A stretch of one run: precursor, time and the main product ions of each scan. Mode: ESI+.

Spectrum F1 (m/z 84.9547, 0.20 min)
84.9534,999

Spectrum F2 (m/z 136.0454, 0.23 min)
84.9549,43
90.0526,38
94.0615,43
108.0434,38
118.9174,40
136.0461,999

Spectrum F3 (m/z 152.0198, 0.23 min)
76.0699,999
152.0232,195

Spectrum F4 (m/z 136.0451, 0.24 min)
93.0413,63
136.0446,999

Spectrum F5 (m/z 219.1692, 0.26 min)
144.0996,999
145.1021,46
200.1292,51
219.1684,122

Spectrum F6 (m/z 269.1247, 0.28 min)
110.0666,551
156.0749,999
157.0757,151
169.0391,89
170.0170,81
223.1188,254
224.1230,66
256.8831,78
267.0556,81
269.1274,778

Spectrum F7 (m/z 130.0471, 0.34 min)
84.0368,269
84.9538,54
102.9636,72
127.0327,97
130.0446,999

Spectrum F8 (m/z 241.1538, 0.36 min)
125.0200,63
127.0553,57
165.0592,55
180.0864,65
195.0279,57
195.9332,71
196.0834,147
222.0977,77
223.0285,55
241.1544,999

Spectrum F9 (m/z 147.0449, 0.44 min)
86.0552,999
87.0389,217
100.9991,66
105.0345,54
119.0124,279
128.0629,52
129.0710,54
147.0466,249

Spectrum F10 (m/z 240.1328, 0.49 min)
84.0775,878
122.0216,636
129.1054,999
130.0820,726
132.0112,726
151.0686,605
195.1293,908
196.0269,666
196.1351,939
223.1144,636

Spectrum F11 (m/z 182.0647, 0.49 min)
114.0341,53
124.0474,39
132.9716,43
133.9577,60
141.9516,58
150.0412,62
159.9659,107
166.0441,43
167.0456,165
182.0676,999

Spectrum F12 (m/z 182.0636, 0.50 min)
121.0831,123
140.0443,148
140.0669,144
141.9593,151
152.9643,105
155.0568,155
159.9646,270
166.0513,126
168.0247,108
182.0650,999

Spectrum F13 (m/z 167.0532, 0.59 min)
84.9536,190
97.9857,36
124.0474,119
125.9806,42
136.0740,99
143.0077,47
143.9922,71
152.0556,42
167.0559,999

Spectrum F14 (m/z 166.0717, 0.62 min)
120.0782,999
121.0630,49
122.0017,46
125.9771,112
131.0506,132
155.0406,78
162.0052,56

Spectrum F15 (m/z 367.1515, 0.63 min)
184.0741,163
229.0990,183
230.0806,307
247.1071,307
258.1154,271
294.1313,284
332.1129,222
350.1180,215
365.1356,232
367.1516,999

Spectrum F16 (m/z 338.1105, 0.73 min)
127.0421,164
174.8795,133
196.9625,118
218.9885,69
240.9120,88
269.0245,61
272.0625,122
314.8777,84
336.4093,72
338.1071,999

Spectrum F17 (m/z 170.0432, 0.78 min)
95.0077,559
124.0353,999
147.9862,46
152.0318,253
166.9792,44
170.0462,618

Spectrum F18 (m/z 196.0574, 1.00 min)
98.9770,59
120.0395,557
121.0254,999
122.0251,66
128.9775,66
135.0457,62
151.0385,51
157.0348,77
162.1206,53
166.0825,53

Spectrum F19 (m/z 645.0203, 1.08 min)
250.1380,768
284.8749,404
336.0052,557
399.8466,423
466.9324,461
475.8723,480
487.0068,480
506.8758,423
605.0329,423
645.0227,999

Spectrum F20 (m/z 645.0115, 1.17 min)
83.0081,655
342.9144,965
344.8209,999
424.3289,930
448.8410,827
490.0568,792
493.1002,689
507.8585,930
522.8776,689
596.0662,827

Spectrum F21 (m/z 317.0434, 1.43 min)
149.0581,999
150.0597,110
159.0760,58
187.0738,75
236.0219,52
257.9839,63
258.9391,72
274.9107,102
275.0894,72
293.1700,52

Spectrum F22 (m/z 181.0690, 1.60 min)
124.0318,40
134.9314,40
135.0532,154
136.0777,34
141.9564,56
142.0646,31
163.0489,26
181.0699,999

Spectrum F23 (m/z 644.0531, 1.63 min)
366.0463,648
372.9523,513
395.8828,567
483.9756,486
534.0912,756
540.9567,486
542.8459,540
601.9946,999
640.9923,756
641.4921,756

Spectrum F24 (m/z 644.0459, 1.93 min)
167.0642,702
177.9904,864
397.8543,648
408.1450,567
466.8253,621
480.9794,999
493.9624,567
507.6923,621
508.0498,567
532.7092,675

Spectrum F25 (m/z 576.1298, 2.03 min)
180.0615,95
192.0329,79
210.0418,74
236.0188,87
254.0352,153
327.1062,141
397.0720,338
398.0734,147
415.0809,999
416.0869,258

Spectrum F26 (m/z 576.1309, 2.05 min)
202.0528,113
236.0205,153
254.0317,159
327.1112,86
345.1125,82
383.0923,67
397.0742,644
398.0768,166
415.0825,999
416.0840,365

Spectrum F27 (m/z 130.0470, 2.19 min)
83.0566,107
84.0385,325
130.0467,999

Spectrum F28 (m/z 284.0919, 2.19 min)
91.0505,713
123.0523,434
130.0490,459
169.0581,215
221.0454,290
225.0704,805
259.0766,999
277.0835,696
278.0874,462
284.0931,717

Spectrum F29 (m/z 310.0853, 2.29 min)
88.0366,63
130.0459,194
181.0406,999
182.0448,72
262.9953,45
280.9984,141
304.0184,75
310.0837,166

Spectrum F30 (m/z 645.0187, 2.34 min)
134.9984,333
160.0831,565
279.0924,434
298.1465,507
469.1279,348
495.1082,492
523.9812,376
526.2614,608
617.1008,348
645.0161,999

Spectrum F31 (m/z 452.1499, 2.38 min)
152.0863,144
165.0965,69
258.1418,69
281.1484,79
282.1508,71
285.1444,690
300.1664,858
301.1696,108
331.1279,144
452.1504,999

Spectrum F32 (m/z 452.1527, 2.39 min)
152.0903,104
165.0964,101
260.0121,67
285.1436,334
300.1662,521
301.1721,101
331.1318,110
332.1400,67
367.0121,60
452.1508,999

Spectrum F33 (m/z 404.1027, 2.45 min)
150.0496,41
192.1496,48
198.0731,122
227.0820,44
228.0665,999
229.0678,136
230.0672,75
326.9931,43
404.1011,166

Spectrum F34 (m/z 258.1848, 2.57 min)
130.0493,248
133.0625,461
157.0691,186
167.0789,145
197.0200,217
197.0520,129
199.1106,554
201.1240,999
225.1224,155
249.0838,135

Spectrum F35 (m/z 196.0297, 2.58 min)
91.0509,70
135.0073,32
138.0676,31
148.0616,155
163.0479,200
164.0170,32
164.0560,153
172.9738,32
177.9915,35
196.0283,999

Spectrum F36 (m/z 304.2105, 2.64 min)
85.0238,90
159.0995,65
179.1084,117
188.0673,63
189.0858,106
226.1193,72
259.1008,74
264.2987,74
285.1104,86
304.2143,999

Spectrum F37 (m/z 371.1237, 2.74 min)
190.0789,634
204.0261,385
205.0296,110
220.0440,269
221.0310,803
232.8844,93
239.0388,93
291.7034,110
353.1201,146
371.1205,999

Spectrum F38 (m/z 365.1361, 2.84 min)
150.0700,113
150.0909,161
152.0853,300
153.1317,86
167.0907,173
168.0966,98
184.0966,253
198.0391,119
214.0546,209
365.1366,999

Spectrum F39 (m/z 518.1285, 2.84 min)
190.0880,216
215.0110,173
313.0521,168
324.0716,999
326.0621,258
327.0664,226
342.0791,752
343.0839,405
344.0761,221
417.9844,173

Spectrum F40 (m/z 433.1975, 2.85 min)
180.1013,999
181.0991,218
268.9389,58
275.0087,60
305.1570,54
305.1861,281
306.0948,60
306.1944,54
328.9190,54
433.2020,60

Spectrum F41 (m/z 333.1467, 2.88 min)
120.0763,47
149.0593,148
150.0876,93
151.0923,82
152.0980,45
182.0636,303
300.1728,49
331.1317,385
331.2320,44
333.1460,999

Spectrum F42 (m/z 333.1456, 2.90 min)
120.0767,90
149.0574,237
150.0886,176
151.0938,73
152.0830,118
182.0613,438
184.0614,61
300.1664,156
331.1319,326
333.1454,999

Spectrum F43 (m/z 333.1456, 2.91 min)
149.0575,216
150.0882,111
152.0867,176
153.1075,45
166.0254,43
182.0635,202
313.2128,49
331.1307,999
331.2256,63
333.1460,780

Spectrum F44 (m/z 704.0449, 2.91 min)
400.1695,84
413.2528,65
454.2094,70
556.8835,70
567.3228,65
578.1125,72
641.2634,103
642.2587,119
644.0117,999
645.0047,226

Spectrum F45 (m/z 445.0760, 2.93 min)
136.0702,100
149.0827,85
151.0964,83
182.0615,999
183.0631,87
235.1449,68
239.0955,68
286.1458,68
300.1725,158
365.1186,350

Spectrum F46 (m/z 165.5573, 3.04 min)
126.0570,999
127.0421,482
137.0122,375
137.0548,464
140.0379,357
143.0694,375
148.0724,410
155.0469,642

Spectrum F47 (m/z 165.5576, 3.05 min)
107.0477,656
125.0512,968
126.1156,531
143.9889,812
147.0630,687
148.0756,999
155.0354,843
155.0494,999

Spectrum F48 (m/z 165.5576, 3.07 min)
84.9544,999
118.0426,215
124.0145,266
126.0584,367
133.0236,367
138.0925,228
143.9900,215
156.0545,354

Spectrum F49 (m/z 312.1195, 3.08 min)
85.0245,191
131.0852,49
149.0567,97
230.0622,42
252.1295,52
272.0958,45
276.1517,83
277.1486,52
310.1977,387
312.1198,999

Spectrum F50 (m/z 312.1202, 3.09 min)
85.0246,199
149.0567,74
149.0962,48
243.0724,41
251.1286,172
252.1310,122
253.1324,62
277.1442,41
310.2015,999
312.1206,795

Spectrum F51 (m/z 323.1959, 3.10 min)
107.0786,94
171.0780,106
211.9771,74
213.1157,112
227.1471,91
261.9023,91
279.1177,77
296.9256,77
321.1756,94
323.1967,999

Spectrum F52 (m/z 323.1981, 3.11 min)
128.0604,108
164.9171,153
188.1717,75
198.0553,108
213.1289,219
214.9924,78
227.1464,124
233.9653,147
303.1395,88
323.1949,999

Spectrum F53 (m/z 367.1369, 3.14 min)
190.8542,88
191.0806,76
199.0253,247
234.1721,82
261.0643,79
268.1544,76
279.1558,82
338.0296,76
365.1334,999
367.1387,444

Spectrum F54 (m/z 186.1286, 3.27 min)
77.0002,65
127.0894,90
145.1026,258
163.1115,999
164.0816,58
164.1220,61
181.1252,118
186.1298,345

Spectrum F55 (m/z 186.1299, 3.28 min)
99.0602,98
107.0478,64
112.0651,61
127.0883,216
145.1018,177
163.1134,999
164.1131,90
181.1226,165
181.9464,58
182.1206,73

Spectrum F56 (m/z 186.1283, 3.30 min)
79.0027,61
89.0445,127
97.0257,92
107.9481,85
121.0622,90
145.1066,135
163.1127,999
164.1062,87
181.1172,196
186.1308,103

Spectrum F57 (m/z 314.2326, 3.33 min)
85.0223,75
149.0590,760
150.0567,89
153.1224,104
185.0954,75
199.1071,82
213.0076,98
255.1624,125
312.2126,77
314.2361,999

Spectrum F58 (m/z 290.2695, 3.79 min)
104.0711,126
171.0031,107
180.9794,104
184.9717,79
194.9078,66
201.1649,79
226.0286,98
233.1288,85
272.8915,79
290.2712,999

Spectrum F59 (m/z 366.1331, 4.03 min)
99.9790,612
243.0225,709
261.0483,806
261.9931,709
262.9380,741
266.8460,838
306.8381,677
309.1762,999
320.0288,774
340.8803,612

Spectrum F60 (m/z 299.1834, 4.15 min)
154.0903,36
235.0159,44
238.0426,55
253.1738,112
279.2377,55
280.8778,59
284.0594,38
299.1845,999

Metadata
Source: Homo sapiens
MS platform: maXis
Sample: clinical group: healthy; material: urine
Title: DrugMetabolism
